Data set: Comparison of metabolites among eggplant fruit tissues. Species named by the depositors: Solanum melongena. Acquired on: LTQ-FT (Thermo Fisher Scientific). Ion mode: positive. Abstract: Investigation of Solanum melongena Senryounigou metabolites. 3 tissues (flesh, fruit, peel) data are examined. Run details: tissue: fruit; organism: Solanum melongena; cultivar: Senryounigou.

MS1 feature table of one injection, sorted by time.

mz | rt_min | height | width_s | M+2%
609.228 | 5.20 | 8.4e2 | 11 | -
1101.538 | 5.20 | 6.7e2 | 11 | -
235.184 | 5.20 | 6.6e2 | 14 | -
810.461 | 5.25 | 9.1e2 | 17 | -
1102.750 | 5.25 | 8.4e2 | 14 | -
376.019 | 5.25 | 8.2e2 | 14 | -
610.299 | 5.25 | 5.3e2 | 11 | -
381.036 | 5.30 | 7.2e2 | 17 | -
1139.476 | 5.43 | 1.5e3 | 22 | -
374.799 | 5.51 | 2.4e3 | 14 | -
794.661 | 5.51 | 1.7e3 | 9 | -
1141.573 | 5.51 | 1.5e3 | 15 | -
569.828 | 5.51 | 1.2e3 | 20 | -
1048.498 | 5.55 | 3.2e3 | 11 | -
290.851 | 5.55 | 2.7e3 | 14 | -
542.712 | 5.55 | 1.8e3 | 14 | -
208.884 | 5.55 | 1.7e3 | 11 | -
1139.743 | 5.59 | 3.1e3 | 31 | -
168.930 | 5.59 | 2.9e3 | 14 | -
458.756 | 5.59 | 2.7e3 | 11 | -
458.784 | 5.59 | 1.9e3 | 11 | -
458.778 | 5.62 | 2.3e3 | 11 | -
628.668 | 5.62 | 1.9e3 | 11 | -
290.840 | 5.66 | 2.2e3 | 13 | -
235.181 | 5.77 | 2.9e3 | 27 | -
147.074 | 5.93 | 3.3e3 | 11 | -
1204.767 | 6.04 | 2.3e3 | 11 | -
446.188 | 6.11 | 2.6e3 | 9 | -
258.104 | 6.11 | 1.8e3 | 11 | -
258.116 | 6.11 | 1.4e3 | 9 | -
162.558 | 6.22 | 2.9e3 | 8 | -
525.122 | 6.22 | 2.9e3 | 8 | -
162.550 | 6.22 | 1.9e3 | 8 | -
219.026 | 6.22 | 1.7e3 | 17 | -
204.087 | 6.22 | 1.6e3 | 22 | -
361.134 | 6.22 | 1.5e3 | 8 | -
384.150 | 6.25 | 3.1e3 | 10 | -
543.131 | 6.25 | 3.0e3 | 15 | -
162.551 | 6.25 | 2.7e3 | 10 | -
504.192 | 6.25 | 2.7e3 | 8 | -
326.102 | 6.25 | 2.6e3 | 10 | -
162.556 | 6.25 | 2.4e3 | 8 | -
487.150 | 6.25 | 2.2e3 | 13 | -
289.091 | 6.25 | 1.9e3 | 10 | -
325.085 | 6.25 | 1.8e3 | 15 | -
162.559 | 6.25 | 1.7e3 | 8 | -
376.019 | 6.25 | 9.5e2 | 29 | -
325.082 | 6.25 | 7.7e2 | 8 | -
342.143 | 6.29 | 2.8e3 | 10 | -
885.248 | 6.29 | 2.3e3 | 15 | -
391.285 | 6.29 | 2.3e3 | 24 | -
381.068 | 6.29 | 2.2e3 | 26 | -
864.320 | 6.29 | 2.1e3 | 13 | -
223.960 | 6.29 | 1.1e3 | 15 | -
1101.611 | 6.32 | 1.6e3 | 22 | -
381.058 | 6.32 | 8.0e2 | 9 | -
811.420 | 6.36 | 2.9e3 | 9 | -
180.073 | 6.39 | 1.1e3 | 14 | -
723.161 | 6.43 | 2.3e3 | 20 | -
360.137 | 6.43 | 1.8e3 | 14 | -
489.192 | 6.43 | 1.7e3 | 11 | -
723.126 | 6.43 | 1.7e3 | 27 | -
190.537 | 6.43 | 1.4e3 | 20 | -
190.538 | 6.43 | 1.4e3 | 14 | -
351.125 | 6.43 | 1.3e3 | 11 | -
360.163 | 6.43 | 1.3e3 | 18 | -
1102.787 | 6.43 | 1.1e3 | 38 | -
1102.617 | 6.43 | 1.1e3 | 11 | -
1139.566 | 6.43 | 9.3e2 | 11 | -
1140.703 | 6.43 | 8.3e2 | 18 | -
380.038 | 6.43 | 8.2e2 | 27 | -
235.175 | 6.43 | 6.8e2 | 29 | -
360.141 | 6.47 | 3.1e3 | 18 | -
446.187 | 6.47 | 2.6e3 | 9 | -
523.187 | 6.47 | 1.4e3 | 9 | -
236.184 | 6.47 | 1.3e3 | 29 | -
1139.614 | 6.47 | 1.1e3 | 19 | -
1103.748 | 6.47 | 1.0e3 | 11 | -
723.250 | 6.47 | 9.5e2 | 14 | -
1044.311 | 6.47 | 8.7e2 | 11 | -
360.159 | 6.51 | 2.9e3 | 19 | -
702.285 | 6.51 | 2.5e3 | 12 | -
723.216 | 6.51 | 2.2e3 | 22 | -
723.233 | 6.51 | 2.0e3 | 18 | -
361.158 | 6.51 | 1.5e3 | 12 | -
702.233 | 6.55 | 3.3e3 | 18 | -
702.300 | 6.55 | 1.6e3 | 20 | -
1119.729 | 6.55 | 1.5e3 | 16 | -
1066.315 | 6.55 | 1.5e3 | 14 | -
702.249 | 6.55 | 1.3e3 | 14 | -
235.176 | 6.55 | 9.3e2 | 23 | -
264.067 | 6.58 | 1.2e3 | 16 | -
1140.619 | 6.58 | 1.0e3 | 29 | -
1101.532 | 6.58 | 7.8e2 | 15 | -
378.016 | 6.62 | 1.1e3 | 21 | -
385.135 | 6.67 | 3.1e3 | 8 | -
1101.575 | 6.75 | 1.2e3 | 13 | -
571.235 | 6.80 | 3.2e3 | 13 | -
1141.661 | 6.80 | 2.2e3 | 8 | -
810.963 | 6.80 | 7.8e2 | 16 | -
810.849 | 7.01 | 8.6e2 | 29 | -
378.016 | 7.11 | 9.5e2 | 14 | -
377.041 | 7.11 | 9.4e2 | 8 | -
235.173 | 7.11 | 7.2e2 | 60 | -
284.099 | 7.16 | 1.7e3 | 20 | -
391.285 | 7.21 | 2.1e3 | 64 | -
379.038 | 7.21 | 1.6e3 | 38 | -
1102.827 | 7.21 | 3.4e2 | 28 | -
376.018 | 7.25 | 1.2e3 | 22 | -
249.206 | 7.25 | 9.9e2 | 52 | -
360.151 | 7.25 | 8.0e2 | 40 | -
811.465 | 7.25 | 6.4e2 | 84 | -
198.185 | 7.25 | 4.7e2 | 20 | -
906.429 | 7.30 | 1.9e3 | 17 | -
210.061 | 7.30 | 1.2e3 | 17 | -
1101.535 | 7.30 | 9.5e2 | 28 | -
611.287 | 7.30 | 9.0e2 | 60 | -
1119.777 | 7.30 | 6.9e2 | 52 | -
230.992 | 7.30 | 6.2e2 | 26 | -
1119.818 | 7.34 | 7.6e2 | 103 | -
391.273 | 7.34 | 5.1e2 | 152 | -
235.177 | 7.39 | 1.0e3 | 46 | -
230.986 | 7.39 | 5.9e2 | 11 | -
1118.858 | 7.39 | 4.2e2 | 20 | -
810.395 | 7.44 | 1.2e3 | 14 | -
198.185 | 7.44 | 7.2e2 | 26 | -
266.233 | 7.44 | 5.6e2 | 67 | -
1103.540 | 7.53 | 2.8e2 | 18 | -
1139.614 | 7.58 | 1.7e3 | 89 | -
1142.661 | 7.58 | 9.0e2 | 73 | -
378.029 | 7.58 | 8.0e2 | 119 | -
610.269 | 7.58 | 4.8e2 | 53 | -
379.039 | 7.63 | 2.0e3 | 98 | -
1139.702 | 7.63 | 1.3e3 | 96 | 46
1118.638 | 7.63 | 7.8e2 | 103 | -
1103.675 | 7.63 | 5.5e2 | 26 | -
379.030 | 7.63 | 4.3e2 | 26 | -
1139.743 | 7.68 | 9.7e2 | 196 | -
1147.762 | 7.68 | 8.8e2 | 62 | -
469.354 | 7.68 | 6.9e2 | 38 | -
304.641 | 7.68 | 6.8e2 | 151 | -
810.986 | 7.68 | 5.8e2 | 15 | -
405.448 | 7.68 | 5.4e2 | 35 | -
1118.895 | 7.68 | 3.0e2 | 23 | -
810.461 | 7.73 | 1.6e3 | 414 | -
436.342 | 7.73 | 8.2e2 | 23 | -
1141.624 | 7.73 | 4.9e2 | 23 | -
607.266 | 7.73 | 4.7e2 | 98 | -
569.828 | 7.73 | 4.7e2 | 44 | -
1141.661 | 7.78 | 2.3e3 | 96 | -
1118.774 | 7.78 | 1.1e3 | 124 | -
392.288 | 7.78 | 5.2e2 | 38 | -
379.049 | 7.78 | 3.8e2 | 32 | -
625.261 | 7.78 | 3.6e2 | 18 | -
551.325 | 7.78 | 3.1e2 | 26 | -
236.184 | 7.83 | 1.1e3 | 88 | -
429.240 | 7.83 | 5.8e2 | 71 | -
811.351 | 7.83 | 4.7e2 | 26 | -
379.044 | 7.88 | 4.6e2 | 180 | -
1139.566 | 7.92 | 8.3e2 | 84 | -
551.330 | 7.92 | 4.0e2 | 12 | -
810.305 | 7.92 | 4.0e2 | 66 | -
405.208 | 7.92 | 3.8e2 | 23 | -
436.343 | 7.97 | 8.1e2 | 45 | -
198.185 | 7.97 | 6.8e2 | 35 | -
1146.758 | 8.02 | 1.3e3 | 68 | -
609.203 | 8.02 | 3.5e2 | 32 | -
540.947 | 8.07 | 1.2e3 | 94 | -
376.019 | 8.07 | 1.1e3 | 59 | -
188.017 | 8.07 | 6.5e2 | 61 | -
377.032 | 8.07 | 4.3e2 | 102 | -
376.013 | 8.12 | 4.6e2 | 41 | -
188.018 | 8.12 | 4.5e2 | 27 | -
810.396 | 8.17 | 1.2e3 | 87 | -
378.016 | 8.17 | 9.4e2 | 30 | -
391.277 | 8.17 | 4.8e2 | 36 | -
294.264 | 8.22 | 7.5e2 | 47 | -
1139.520 | 8.22 | 4.3e2 | 39 | -
304.648 | 8.22 | 3.9e2 | 36 | -
392.288 | 8.27 | 7.5e2 | 36 | -
811.329 | 8.27 | 5.3e2 | 174 | -
1103.619 | 8.27 | 4.3e2 | 33 | -
811.947 | 8.27 | 3.5e2 | 39 | -
609.209 | 8.27 | 2.8e2 | 48 | -
1141.621 | 8.37 | 4.5e2 | 51 | -
541.281 | 8.42 | 1.0e3 | 96 | -
812.422 | 8.42 | 7.0e2 | 57 | -
1103.789 | 8.42 | 4.6e2 | 21 | -
811.353 | 8.42 | 4.6e2 | 24 | -
1119.648 | 8.42 | 3.9e2 | 39 | -
405.453 | 8.52 | 4.3e2 | 51 | -
204.087 | 8.52 | 3.7e2 | 27 | -
1118.859 | 8.52 | 3.3e2 | 18 | -
189.015 | 8.52 | 3.2e2 | 18 | -
249.201 | 8.52 | 2.6e2 | 33 | -
405.448 | 8.57 | 6.6e2 | 195 | -
405.212 | 8.57 | 3.7e2 | 30 | -
1141.709 | 8.57 | 3.6e2 | 27 | -
811.010 | 8.57 | 3.0e2 | 21 | -
324.207 | 8.62 | 9.4e2 | 99 | -
1103.624 | 8.72 | 4.5e2 | 24 | -
1120.694 | 8.77 | 4.8e2 | 21 | -
204.087 | 8.77 | 4.1e2 | 21 | -
198.185 | 8.82 | 5.7e2 | 51 | -
376.019 | 8.87 | 9.4e2 | 72 | -
236.184 | 8.87 | 7.8e2 | 63 | -
294.264 | 8.87 | 7.2e2 | 27 | -
609.320 | 8.87 | 5.3e2 | 102 | -
1118.552 | 8.87 | 3.8e2 | 75 | -
625.249 | 8.92 | 5.9e2 | 30 | -
380.012 | 8.97 | 4.0e2 | 27 | -
1103.789 | 9.07 | 4.4e2 | 135 | -
1139.475 | 9.07 | 2.9e2 | 30 | -
610.268 | 9.13 | 4.7e2 | 42 | -
609.217 | 9.13 | 3.8e2 | 27 | -
376.059 | 9.13 | 3.4e2 | 69 | -
304.637 | 9.23 | 9.4e2 | 70 | -
811.353 | 9.23 | 3.8e2 | 45 | -
1124.703 | 9.23 | 3.6e2 | 30 | -
1102.865 | 9.28 | 2.8e2 | 18 | -
810.505 | 9.28 | 2.5e2 | 21 | -
405.197 | 9.33 | 7.5e2 | 63 | -
249.206 | 9.33 | 7.3e2 | 24 | -
540.593 | 9.33 | 3.5e2 | 18 | -
391.263 | 9.38 | 3.5e2 | 30 | -
379.039 | 9.43 | 1.5e3 | 33 | -
811.376 | 9.43 | 1.0e3 | 79 | -
810.985 | 9.43 | 4.4e2 | 99 | -
1102.827 | 9.48 | 5.9e2 | 94 | -
1119.638 | 9.48 | 4.9e2 | 39 | -
810.806 | 9.48 | 4.2e2 | 30 | -
377.029 | 9.48 | 2.8e2 | 27 | -
377.042 | 9.53 | 8.6e2 | 85 | -
236.184 | 9.53 | 7.6e2 | 60 | -
1120.700 | 9.53 | 4.6e2 | 24 | -
551.854 | 9.58 | 1.9e3 | 111 | -
378.029 | 9.58 | 7.0e2 | 54 | -
380.027 | 9.58 | 4.5e2 | 60 | -
1103.583 | 9.58 | 3.5e2 | 24 | -
469.354 | 9.63 | 1.0e3 | 43 | -
376.018 | 9.63 | 8.7e2 | 21 | -
1140.572 | 9.63 | 4.8e2 | 21 | -
324.207 | 9.68 | 8.4e2 | 54 | -
376.032 | 9.68 | 7.6e2 | 136 | -
392.289 | 9.68 | 5.7e2 | 67 | -
266.232 | 9.68 | 5.5e2 | 33 | -
810.393 | 9.73 | 9.5e2 | 24 | -
294.264 | 9.73 | 6.2e2 | 57 | -
377.044 | 9.73 | 5.0e2 | 36 | -
405.207 | 9.73 | 2.7e2 | 24 | -
391.274 | 9.83 | 5.1e2 | 87 | -
551.375 | 9.83 | 3.4e2 | 45 | -
611.286 | 9.88 | 7.8e2 | 87 | -
382.029 | 9.88 | 5.2e2 | 136 | -
379.028 | 9.88 | 3.9e2 | 72 | -
551.341 | 9.88 | 3.4e2 | 21 | -
607.265 | 9.93 | 6.1e2 | 48 | -
1103.623 | 9.93 | 4.7e2 | 78 | -
1123.702 | 9.98 | 6.7e2 | 21 | -
469.353 | 10.03 | 1.3e3 | 15 | -
550.828 | 10.08 | 4.2e2 | 60 | -
379.039 | 10.13 | 1.5e3 | 72 | -
609.268 | 10.13 | 1.4e3 | 48 | -
540.612 | 10.13 | 1.2e3 | 150 | -
625.303 | 10.13 | 5.0e2 | 39 | -
1102.826 | 10.13 | 4.5e2 | 81 | -
1118.600 | 10.13 | 3.4e2 | 39 | -
392.289 | 10.18 | 6.4e2 | 15 | -
380.026 | 10.18 | 5.0e2 | 24 | -
811.005 | 10.18 | 2.9e2 | 24 | -
540.966 | 10.18 | 2.6e2 | 30 | -
378.016 | 10.23 | 9.9e2 | 66 | -
391.263 | 10.23 | 2.3e2 | 21 | -
304.641 | 10.28 | 8.1e2 | 169 | -
608.271 | 10.28 | 5.1e2 | 33 | -
1101.577 | 10.33 | 7.9e2 | 337 | -
610.268 | 10.33 | 4.9e2 | 18 | -
324.209 | 10.33 | 4.3e2 | 15 | -
810.984 | 10.33 | 4.0e2 | 54 | -
436.342 | 10.38 | 7.8e2 | 60 | -
540.957 | 10.38 | 3.3e2 | 24 | -
198.185 | 10.43 | 6.6e2 | 72 | -
611.290 | 10.43 | 5.8e2 | 39 | -
405.203 | 10.43 | 5.4e2 | 171 | -
189.015 | 10.43 | 4.1e2 | 78 | -
307.082 | 10.48 | 1.7e3 | 18 | -
1121.732 | 10.48 | 4.3e2 | 24 | -
1147.852 | 10.48 | 4.2e2 | 30 | -
379.049 | 10.48 | 2.9e2 | 63 | -
391.285 | 10.53 | 2.8e3 | 221 | -
613.159 | 10.53 | 1.4e3 | 18 | -
469.354 | 10.53 | 1.1e3 | 72 | -
381.036 | 10.53 | 1.0e3 | 111 | -
378.016 | 10.58 | 9.8e2 | 42 | -
294.264 | 10.58 | 8.2e2 | 48 | -
308.001 | 10.58 | 5.2e2 | 18 | -
304.649 | 10.58 | 3.3e2 | 24 | -
810.394 | 10.63 | 1.3e3 | 81 | -
376.019 | 10.63 | 1.0e3 | 66 | -
812.420 | 10.63 | 6.6e2 | 63 | -
1118.856 | 10.63 | 3.9e2 | 21 | -
541.281 | 10.68 | 7.2e2 | 57 | -
551.331 | 10.68 | 4.5e2 | 75 | -
378.050 | 10.68 | 4.5e2 | 54 | -
379.030 | 10.68 | 2.8e2 | 18 | -
551.864 | 10.73 | 4.6e2 | 66 | -
1146.691 | 10.73 | 3.2e2 | 21 | -
811.856 | 10.73 | 2.5e2 | 18 | -
625.248 | 10.78 | 5.3e2 | 54 | -
204.087 | 10.78 | 3.4e2 | 24 | -
540.947 | 10.83 | 1.5e3 | 60 | -
522.379 | 10.83 | 5.7e2 | 42 | -
625.262 | 10.88 | 3.7e2 | 60 | -
249.206 | 10.93 | 8.3e2 | 105 | -
1140.567 | 10.93 | 5.6e2 | 78 | -
236.184 | 10.98 | 8.3e2 | 42 | -
391.295 | 10.98 | 4.6e2 | 245 | -
1102.618 | 11.03 | 1.0e3 | 240 | -
1118.552 | 11.03 | 4.9e2 | 111 | -
1118.599 | 11.03 | 4.1e2 | 15 | -
522.385 | 11.03 | 3.3e2 | 18 | -
1146.758 | 11.08 | 2.1e3 | 104 | -
436.343 | 11.08 | 1.0e3 | 57 | -
377.032 | 11.08 | 4.9e2 | 51 | -
379.039 | 11.13 | 1.4e3 | 48 | -
1101.858 | 11.13 | 4.3e2 | 48 | -
610.214 | 11.13 | 3.8e2 | 30 | -
188.018 | 11.18 | 4.1e2 | 66 | -
810.896 | 11.23 | 1.1e3 | 84 | -
378.016 | 11.23 | 9.5e2 | 15 | -
810.349 | 11.23 | 8.9e2 | 262 | -
392.287 | 11.23 | 6.2e2 | 63 | -
1119.695 | 11.28 | 1.0e3 | 205 | -
1124.681 | 11.28 | 7.6e2 | 87 | -
1101.824 | 11.28 | 6.6e2 | 50 | -
1119.642 | 11.28 | 5.9e2 | 99 | -
391.274 | 11.28 | 5.6e2 | 81 | -
376.019 | 11.38 | 1.0e3 | 66 | -
1119.777 | 11.38 | 9.1e2 | 36 | -
810.393 | 11.38 | 8.9e2 | 18 | -
551.331 | 11.38 | 3.8e2 | 18 | -
1146.810 | 11.38 | 3.3e2 | 21 | -
378.016 | 11.43 | 1.0e3 | 25 | -
1148.764 | 11.43 | 7.4e2 | 69 | -
611.288 | 11.43 | 7.3e2 | 36 | -
610.234 | 11.53 | 7.8e2 | 297 | -
266.233 | 11.53 | 6.0e2 | 71 | -
1232.798 | 11.57 | 3.0e3 | 14 | 36
522.379 | 11.57 | 1.7e3 | 25 | -
609.267 | 11.57 | 1.5e3 | 518 | -
1102.748 | 11.57 | 1.3e3 | 313 | -
380.026 | 11.57 | 4.7e2 | 54 | -
173.128 | 11.62 | 3.1e3 | 11 | -
609.295 | 11.62 | 2.9e3 | 655 | -
380.301 | 11.62 | 1.8e3 | 17 | -
379.039 | 11.62 | 1.6e3 | 39 | -
1494.504 | 11.62 | 1.2e3 | 31 | -
1102.538 | 11.62 | 1.0e3 | 36 | -
391.274 | 11.62 | 8.5e2 | 22 | -
1102.578 | 11.62 | 7.1e2 | 37 | -
810.326 | 11.66 | 1.2e3 | 139 | -
188.017 | 11.66 | 9.0e2 | 28 | -
625.250 | 11.66 | 7.8e2 | 51 | -
810.441 | 11.71 | 1.9e3 | 411 | -
609.269 | 11.71 | 1.4e3 | 43 | -
810.985 | 11.75 | 6.3e2 | 40 | -
540.612 | 11.80 | 1.4e3 | 36 | -
1140.748 | 11.80 | 7.2e2 | 28 | -
810.484 | 11.80 | 5.6e2 | 191 | -
469.354 | 11.89 | 1.9e3 | 104 | -
811.375 | 11.89 | 9.9e2 | 298 | -
1102.787 | 11.94 | 1.3e3 | 167 | -
1233.800 | 11.98 | 1.4e3 | 14 | -
609.229 | 11.98 | 1.2e3 | 488 | -
1238.786 | 12.03 | 2.9e3 | 11 | -
173.128 | 12.03 | 2.3e3 | 20 | -
609.242 | 12.03 | 9.0e2 | 95 | -
405.197 | 12.03 | 8.5e2 | 102 | -
376.053 | 12.03 | 6.7e2 | 48 | -
610.212 | 12.03 | 5.8e2 | 20 | -
378.016 | 12.08 | 9.5e2 | 31 | -
377.043 | 12.08 | 8.4e2 | 20 | -
380.014 | 12.08 | 3.5e2 | 22 | -
236.184 | 12.13 | 7.8e2 | 66 | -
1140.707 | 12.17 | 6.4e2 | 82 | -
405.448 | 12.17 | 6.4e2 | 37 | -
541.282 | 12.22 | 1.4e3 | 23 | -
1124.681 | 12.22 | 1.1e3 | 68 | -
376.019 | 12.22 | 1.0e3 | 32 | -
1119.695 | 12.27 | 9.7e2 | 23 | -
811.329 | 12.27 | 4.8e2 | 36 | -
810.393 | 12.32 | 8.0e2 | 36 | -
286.092 | 12.37 | 2.6e3 | 9 | -
550.829 | 12.37 | 4.5e2 | 15 | -
304.627 | 12.37 | 2.7e2 | 21 | -
1118.689 | 12.42 | 1.6e3 | 260 | -
188.017 | 12.42 | 4.9e2 | 102 | -
540.959 | 12.42 | 3.2e2 | 24 | -
552.355 | 12.47 | 7.6e2 | 56 | -
811.444 | 12.47 | 7.2e2 | 205 | -
